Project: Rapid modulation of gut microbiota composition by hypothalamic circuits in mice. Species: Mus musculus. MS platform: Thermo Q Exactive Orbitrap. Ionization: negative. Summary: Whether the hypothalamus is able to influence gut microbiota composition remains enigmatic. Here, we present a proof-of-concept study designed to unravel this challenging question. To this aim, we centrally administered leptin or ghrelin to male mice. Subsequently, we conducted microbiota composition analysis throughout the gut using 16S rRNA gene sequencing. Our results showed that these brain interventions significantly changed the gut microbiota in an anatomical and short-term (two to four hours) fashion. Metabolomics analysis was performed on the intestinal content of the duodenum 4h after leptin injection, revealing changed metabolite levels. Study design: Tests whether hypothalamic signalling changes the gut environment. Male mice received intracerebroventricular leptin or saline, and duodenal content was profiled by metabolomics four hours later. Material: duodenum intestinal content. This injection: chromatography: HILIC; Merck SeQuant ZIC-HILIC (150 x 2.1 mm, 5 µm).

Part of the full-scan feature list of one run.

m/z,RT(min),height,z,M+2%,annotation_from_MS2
185.0233,4.72,3.1e6,1,34,
195.0520,4.72,2.4e6,1,-,
149.0468,4.72,1.5e6,1,-,
117.0208,4.72,1.4e6,-,-,
747.5200,4.72,1.3e6,1,12,
134.0487,4.78,4.4e6,1,1,
187.0735,4.78,2.5e6,1,-,
92.0078,4.78,1.6e6,-,-,
86.0002,4.78,1.3e6,-,-,
61.9884,4.89,2.9e6,-,-,
147.0313,4.89,1.6e6,1,-,
132.8693,4.89,9.8e5,-,-,
226.9972,4.94,3.9e6,1,6,
254.0157,4.94,1.4e6,1,3,
126.9373,4.94,1.4e6,1,-,
68.9959,4.94,9.8e5,-,-,
570.3117,4.94,9.3e5,1,7,
279.0392,5.05,6.6e6,1,29,
289.0681,5.10,1.1e7,1,2,
243.0626,5.10,6.9e6,1,1,
306.0583,5.10,4.4e6,1,2,
91.0045,5.16,8.0e7,1,-,
151.0275,5.16,6.2e7,1,-,
758.3585,5.16,1.9e6,1,11,
395.0965,5.16,1.4e6,-,-,
303.0600,5.16,1.2e6,-,-,
152.0245,5.16,1.0e6,1,-,
666.3195,5.21,2.5e6,1,9,
61.9884,5.27,1.4e6,-,-,
173.0577,5.27,1.2e6,1,-,
68.9958,5.32,9.3e5,-,-,
92.0077,5.38,1.8e6,-,-,
86.0001,5.38,9.9e5,-,-,
173.0101,5.65,1.6e6,1,-,
91.0044,5.76,7.7e7,-,-,
514.2851,6.08,2.4e8,1,4,Taurocholic acid; C26H45NO7S [M-H]-
128.5745,6.08,1.0e6,-,-,
512.2696,6.19,1.7e8,1,-,C26H42NO7S-
500.2686,6.19,2.9e6,-,-,
357.0800,6.19,1.7e6,-,-,
91.0044,6.24,7.8e7,-,-,
510.2530,6.24,2.8e6,1,-,
61.9883,6.24,1.3e6,-,-,
89.0251,6.30,4.3e6,-,-,
209.0673,6.30,2.3e6,1,-,
133.0155,6.52,1.8e6,1,-,
128.0366,6.52,1.0e6,-,-,
766.5424,6.62,1.2e6,1,13,
483.2730,6.68,1.0e6,1,-,
742.5404,6.79,1.2e6,1,15,
91.0044,6.84,9.6e7,-,-,
833.5198,6.95,1.0e6,-,-,
91.0044,7.01,7.1e7,-,-,
514.2848,7.11,6.8e8,1,4,
128.5745,7.11,2.8e6,-,-,
512.2683,7.16,9.1e6,1,-,C26H42NO7S-
61.9882,7.16,2.1e6,-,-,
528.2622,7.16,1.7e6,-,-,
180.9822,7.27,1.6e6,-,-,
182.9895,7.33,3.3e7,1,-,
228.9944,7.33,2.3e7,1,-,
133.0156,7.33,9.9e6,1,-,
226.9970,7.33,9.9e6,1,2,
89.0250,7.33,7.9e6,-,-,
288.6194,7.33,7.5e6,2,-,
166.0190,7.33,4.9e6,-,-,
117.0207,7.33,4.3e6,1,-,
61.9883,7.33,3.6e6,-,-,
149.9956,7.33,3.2e6,1,-,
197.0674,7.33,2.0e6,1,-,
151.0623,7.33,2.0e6,1,-,
348.0873,7.33,1.5e6,1,4,
219.0151,7.33,1.2e6,-,-,
99.0097,7.33,1.2e6,-,-,
199.9974,7.33,1.2e6,2,-,
267.0734,7.38,5.2e7,1,-,
173.0101,7.38,2.4e6,1,-,
237.0255,7.38,2.2e6,1,-,
495.1187,7.38,1.9e6,1,-,
313.0790,7.38,1.6e6,-,-,C11H13N4O7-
129.0207,7.38,1.1e6,-,-,
270.9458,7.44,2.8e7,1,99,
112.9870,7.44,7.4e6,-,-,
80.9172,7.44,6.1e6,-,-,
124.9256,7.44,1.2e6,-,-,
126.9236,7.44,1.1e6,-,-,
139.0083,7.49,3.7e7,1,5,
331.0344,7.49,1.9e7,1,4,
229.1561,7.49,2.8e6,1,-,
128.0366,7.49,1.7e6,-,-,
254.9511,7.49,1.3e6,1,106,
222.7654,7.49,1.2e6,-,-,
360.0971,7.49,9.7e5,-,-,
175.0258,7.54,7.9e6,-,-,C6H7O6-
315.0392,7.54,3.0e6,1,-,
91.0013,7.54,1.0e6,-,-,
530.2786,7.60,1.0e7,1,3,
197.0674,7.60,1.7e6,-,-,
619.2908,7.60,1.5e6,-,-,
126.9372,7.60,1.0e6,-,-,
254.0155,7.66,1.0e7,-,-,
436.2833,7.66,5.4e6,-,-,C21H43NO6P-
61.9883,7.66,3.9e6,-,-,
500.2777,7.66,2.1e6,-,-,
152.0034,7.66,1.4e6,-,-,
124.9927,7.71,4.9e7,-,-,
476.2780,7.71,4.7e6,1,-,
126.9885,7.71,2.3e6,-,-,
132.8691,7.71,1.2e6,-,-,
660.3434,7.71,1.1e6,1,-,
91.0044,7.76,1.4e8,1,-,
301.0236,7.76,1.7e7,1,-,
175.0258,7.82,3.7e8,1,1,
351.0573,7.82,3.2e7,-,-,C12H15O12-
480.3097,7.82,2.6e7,1,4,
238.0208,7.82,1.0e7,1,2,
478.2939,7.82,6.2e6,1,-,LPE 18:1; C23H46NO7P [M-H]-
211.0021,7.82,3.2e6,1,35,
656.3428,7.82,2.7e6,-,-,
115.0050,7.82,2.6e6,1,-,
309.0463,7.82,1.9e6,1,-,
628.3120,7.82,1.3e6,-,-,
289.0176,7.82,9.8e5,-,-,
142.9997,7.82,9.7e5,-,-,
452.2782,7.87,1.6e7,1,-,LPE 16:0; C21H44NO7P [M-H]-
571.2891,7.87,1.5e6,-,-,LPI 16:0; C25H49O12P [M-H]-
91.0017,7.93,1.0e6,-,-,
215.0334,7.98,1.7e6,-,-,
242.0521,7.98,1.6e6,-,-,
314.2084,7.98,1.4e6,1,-,
578.2466,7.98,9.9e5,-,-,
195.0517,7.98,9.4e5,-,-,
89.0251,8.03,6.6e6,-,-,
288.6193,8.03,4.1e6,2,-,
117.0207,8.03,4.0e6,-,-,
124.9927,8.09,1.3e7,1,5,
80.9656,8.09,6.9e6,-,-,
826.5623,8.14,2.8e6,1,-,
382.1006,8.14,1.1e6,1,-,C14H16N5O8-
854.5951,8.14,9.5e5,1,-,
194.1042,8.20,1.4e7,1,1,
215.1405,8.20,2.0e6,1,-,
300.1931,8.26,9.1e6,1,-,
179.0571,8.26,3.0e6,1,-,
225.0621,8.26,2.7e6,1,2,
91.0044,8.31,8.7e7,-,-,
164.0728,8.31,1.9e7,-,-,
802.5628,8.31,4.3e6,1,17,PC 34:2; C42H80NO8P [M+HCOO]-
397.2459,8.31,1.6e6,1,-,
830.5928,8.31,1.4e6,1,15,PC 36:2; C44H84NO8P [M+HCOO]-
174.0999,8.31,1.1e6,-,-,
213.1251,8.31,9.9e5,-,-,
344.2193,8.37,2.5e6,1,-,
293.1505,8.37,1.2e6,1,-,
128.0368,8.37,1.1e6,-,-,
93.0086,8.42,1.4e6,-,-,
157.0377,8.47,2.5e7,-,-,
330.2036,8.47,4.6e6,1,-,
295.6091,8.47,2.6e6,2,-,
393.1994,8.47,1.8e6,1,-,
180.0168,8.47,1.1e6,-,-,
247.1122,8.53,4.7e6,1,-,
130.0886,8.53,3.8e6,-,-,
371.2302,8.53,2.9e6,1,-,
601.2990,8.53,2.6e6,-,-,
514.2839,8.53,1.9e6,1,-,
357.2146,8.53,1.8e6,1,-,
128.0366,8.53,1.5e6,-,-,
318.1495,8.53,1.3e6,1,-,
133.0155,8.58,1.0e7,1,1,
61.9883,8.58,4.3e6,-,-,
286.1771,8.58,2.6e6,1,-,
242.0521,8.58,1.3e6,1,-,
254.0154,8.58,1.3e6,1,-,
358.1986,8.58,1.2e6,1,-,
349.1731,8.58,1.1e6,-,-,
415.2563,8.58,1.0e6,1,-,
322.1541,8.58,9.4e5,1,34,
112.9870,8.63,5.4e6,1,-,
364.1879,8.63,1.8e6,1,-,
482.2980,8.63,1.3e6,-,-,
91.0044,8.69,1.4e8,-,-,
201.1252,8.69,1.4e7,1,-,
387.2250,8.69,3.3e6,1,-,
468.2825,8.69,1.8e6,1,-,
437.2173,8.74,4.9e6,1,28,
401.2407,8.74,4.4e6,1,-,
366.1804,8.74,2.9e6,1,30,
288.6194,8.74,2.8e6,2,-,
423.2015,8.74,2.5e6,-,-,
316.1878,8.74,2.0e6,-,-,
235.0727,8.74,1.5e6,-,-,
352.1646,8.74,1.4e6,-,-,
237.1014,8.74,1.0e6,-,-,
167.0221,8.80,4.6e7,1,-,
747.5670,8.80,4.1e6,1,12,
235.1092,8.80,2.2e6,-,-,
737.5383,8.80,1.1e6,1,39,
203.0834,8.85,6.6e6,-,-,
92.0080,8.85,3.0e6,-,-,
588.3306,8.85,1.6e6,-,-,
393.1910,8.85,1.3e6,1,31,
513.3036,8.85,1.1e6,-,-,
217.0490,8.90,2.2e7,1,30,
80.9753,8.90,1.6e7,-,-,
82.9724,8.90,6.0e6,-,-,
226.9970,8.90,5.9e6,1,-,
414.2359,8.90,4.6e6,1,-,C18H32N5O6-
175.0257,8.90,3.3e6,-,-,C6H7O6-
415.2200,8.90,2.8e6,1,-,
450.2124,8.90,2.7e6,1,27,C18H33ClN5O6-
344.1829,8.90,2.3e6,-,-,
181.0728,8.90,1.6e6,-,-,
272.1614,8.90,1.0e6,1,-,
308.1382,8.90,9.7e5,1,32,
256.0595,8.96,8.3e6,1,30,
554.3026,8.96,6.7e6,1,28,
231.1353,8.96,5.0e6,1,-,
564.3312,8.96,4.8e6,1,-,LPC 18:2; C26H50NO7P [M+HCOO]-
267.1115,8.96,2.1e6,-,-,
558.3342,9.01,8.3e6,1,-,
568.3625,9.01,5.1e6,-,-,LPC 18:0; C26H54NO7P [M+HCOO]-
556.3184,9.01,2.6e6,1,23,
566.3472,9.01,1.7e6,1,-,LPC 18:1; C26H52NO7P [M+HCOO]-
384.1368,9.01,1.0e6,1,35,
80.9753,9.07,3.9e7,-,-,
540.3299,9.07,1.4e7,1,5,LPC 16:0; C24H50NO7P [M+HCOO]-
265.1192,9.07,1.1e6,-,-,
348.1601,9.07,1.1e6,1,-,
296.6172,9.12,7.1e7,2,-,
530.3016,9.12,2.4e7,1,30,
82.9724,9.12,1.9e7,-,-,
594.2413,9.12,1.1e7,1,9,
297.6151,9.12,4.2e6,2,-,
148.0450,9.12,2.2e6,-,-,
528.2856,9.12,1.7e6,-,-,
484.2774,9.12,1.5e6,-,-,
217.0488,9.18,1.7e7,-,-,
160.8431,9.18,1.6e7,-,-,
219.0459,9.18,5.1e6,-,-,
89.9704,9.18,1.5e6,-,-,
184.0213,9.18,1.4e6,-,-,
140.9770,9.23,2.8e6,-,-,
72.9433,9.23,2.7e6,-,-,
215.0336,9.28,2.9e8,1,32,
80.9753,9.28,8.6e7,1,40,
162.8402,9.28,1.8e7,-,-,
70.9462,9.28,4.1e6,-,-,
259.1297,9.34,9.9e5,1,-,
80.9753,9.39,8.0e7,1,43,
197.8087,9.39,1.4e7,1,49,
195.8117,9.39,1.0e7,1,-,
70.9462,9.39,6.0e6,-,-,
142.9740,9.39,4.1e6,-,-,
87.9732,9.39,3.3e6,-,-,
257.8191,9.39,3.2e6,-,-,
193.9798,9.39,3.0e6,-,-,
255.8221,9.39,3.0e6,-,-,
89.9704,9.39,2.3e6,-,-,
197.9739,9.39,2.0e6,-,-,
144.9711,9.39,1.3e6,-,-,
201.8028,9.39,1.2e6,-,-,
187.1096,9.45,4.2e6,1,-,
245.0434,9.45,3.0e6,1,28,
61.9883,9.45,3.0e6,-,-,
197.0229,9.45,1.5e6,-,-,
223.0860,9.45,1.3e6,-,-,
199.0385,9.45,1.0e6,-,-,
164.8371,9.50,8.5e6,-,-,
411.1474,9.50,2.7e6,-,-,
221.0935,9.50,2.5e6,-,-,
128.0366,9.50,2.4e6,-,-,
231.1352,9.50,2.3e6,-,-,
373.2095,9.50,2.0e6,1,-,C16H29N4O6-
375.1708,9.50,1.9e6,-,-,
158.8478,9.50,1.6e6,-,-,
409.1860,9.50,1.6e6,-,-,
289.0693,9.50,1.3e6,-,-,
133.0155,9.61,2.7e7,1,-,
226.9969,9.61,7.0e6,1,-,
316.1516,9.61,2.0e6,1,-,
116.0730,9.61,1.3e6,-,-,
293.1141,9.61,1.1e6,-,-,
126.9372,9.61,1.0e6,-,-,
379.1756,9.66,2.9e6,1,32,
91.0013,9.66,1.1e6,-,-,
305.0180,9.72,4.2e6,-,-,
343.1989,9.72,3.5e6,1,-,
258.1457,9.72,2.9e6,1,-,
296.6170,9.72,2.5e6,2,-,
244.1304,9.72,2.3e6,-,-,
594.2413,9.72,1.3e6,1,14,
357.2145,9.72,1.2e6,-,-,
91.0044,9.77,1.5e8,-,-,
217.1199,9.77,5.2e6,1,-,
251.1038,9.77,2.6e6,1,-,
463.1865,9.77,1.2e6,1,-,
219.0814,9.77,1.0e6,-,-,
259.1297,9.83,3.1e6,1,-,
101.0254,9.83,1.4e6,1,-,
330.1671,9.83,1.2e6,1,-,
278.1145,9.83,1.2e6,-,-,
225.0622,9.88,1.3e8,1,2,
215.0336,9.88,1.1e8,1,32,
179.0572,9.88,8.2e7,1,1,
80.9753,9.88,3.2e7,-,-,
89.0251,9.88,1.6e7,1,2,
161.0467,9.88,8.1e6,1,-,
242.0521,9.88,6.8e6,1,2,
119.0363,9.88,6.4e6,1,-,
113.0258,9.88,5.2e6,1,-,
322.1409,9.88,4.3e6,-,-,C15H20N3O5-
143.0362,9.88,4.1e6,1,-,
71.0140,9.88,2.7e6,-,-,
131.0363,9.88,1.9e6,-,-,
514.2838,9.88,1.4e6,1,-,
149.0466,9.88,1.4e6,-,-,
87.0094,9.88,1.1e6,-,-,
180.0676,9.93,2.2e7,1,-,
529.2620,9.93,2.3e6,1,-,
91.0044,10.04,2.0e8,1,-,
152.0495,10.04,3.8e6,-,-,
251.1037,10.04,1.1e6,-,-,
245.1143,10.04,1.1e6,-,-,
82.9724,10.09,9.7e6,-,-,
288.1564,10.14,2.3e6,1,-,C12H22N3O5-
315.1675,10.14,1.8e6,1,-,
174.0417,10.14,1.3e6,-,-,
351.1439,10.14,1.1e6,-,-,
133.0155,10.19,2.2e7,-,-,
91.0015,10.19,1.2e6,-,-,
187.9426,10.19,1.0e6,-,-,
160.8431,10.25,5.9e6,-,-,
162.8402,10.25,5.8e6,-,-,
101.0254,10.25,4.6e6,1,-,
182.9975,10.25,4.4e6,1,6,
164.8371,10.25,1.7e6,-,-,
80.9753,10.30,1.3e8,1,40,
117.0207,10.30,2.0e7,1,1,
231.9320,10.30,1.1e7,-,-,
61.9883,10.30,1.0e7,-,-,
128.0367,10.30,6.5e6,1,-,
218.9657,10.30,5.5e6,1,31,
197.8086,10.30,4.0e6,-,-,
115.0050,10.30,3.2e6,1,-,
195.8115,10.30,2.9e6,-,-,
197.0229,10.30,2.8e6,1,32,
105.0205,10.30,2.1e6,-,-,
255.8221,10.30,1.6e6,-,-,
257.8192,10.30,1.5e6,-,-,
152.9970,10.30,1.3e6,-,-,
389.2465,10.30,1.3e6,1,27,
208.9864,10.30,1.2e6,-,-,
216.0365,10.30,1.2e6,-,-,
232.9314,10.30,9.5e5,1,-,
80.9752,10.35,3.3e7,1,-,
254.9817,10.35,1.3e7,1,5,
185.0228,10.35,6.2e6,-,-,
173.0100,10.35,1.8e6,1,-,
296.6169,10.35,9.5e5,2,-,
279.2328,10.35,9.4e5,1,-,
111.0213,10.41,2.8e6,1,-,
173.0940,10.41,1.5e6,1,-,
133.0155,10.46,1.7e7,-,-,
309.0584,10.46,2.4e6,-,-,
206.1040,10.46,1.7e6,1,-,
366.0801,10.51,4.7e6,-,-,
209.0673,10.51,2.2e6,1,-,
91.0044,10.57,1.9e8,1,1,
207.0516,10.57,6.3e6,1,2,
92.0077,10.57,4.5e6,-,-,
217.1199,10.57,3.0e6,1,-,
399.2754,10.57,2.4e6,1,-,
274.1405,10.57,1.2e6,1,-,
239.0775,10.57,1.0e6,-,-,
130.0885,10.62,2.0e6,1,-,
296.8822,10.73,1.3e7,1,19,
212.9216,10.73,1.1e7,1,13,
380.8438,10.73,5.5e6,1,25,
464.8047,10.73,2.3e6,-,-,
118.9320,10.73,1.6e6,-,-,
548.7650,10.73,1.2e6,1,42,
128.9609,10.78,1.5e8,1,8,
207.9693,10.94,6.3e6,-,-,
130.0885,10.94,1.5e6,-,-,
79.9572,10.94,1.2e6,-,-,
124.0087,10.99,2.4e8,1,5,
249.0222,10.99,2.7e7,-,-,C4H13N2O6S2-
125.0080,10.99,1.8e6,-,-,
164.0727,10.99,1.7e6,1,-,
148.0450,10.99,1.4e6,1,5,
466.1235,11.05,2.6e6,-,-,
93.0086,11.05,2.0e6,-,-,
404.1049,11.10,3.4e6,1,-,
377.0859,11.10,1.6e6,1,31,
345.1783,11.10,1.6e6,1,-,
118.0524,11.16,7.3e7,1,1,
133.0156,11.16,3.9e7,1,1,C4H5O5-
123.0629,11.16,1.2e7,-,-,
61.9883,11.16,4.7e6,-,-,
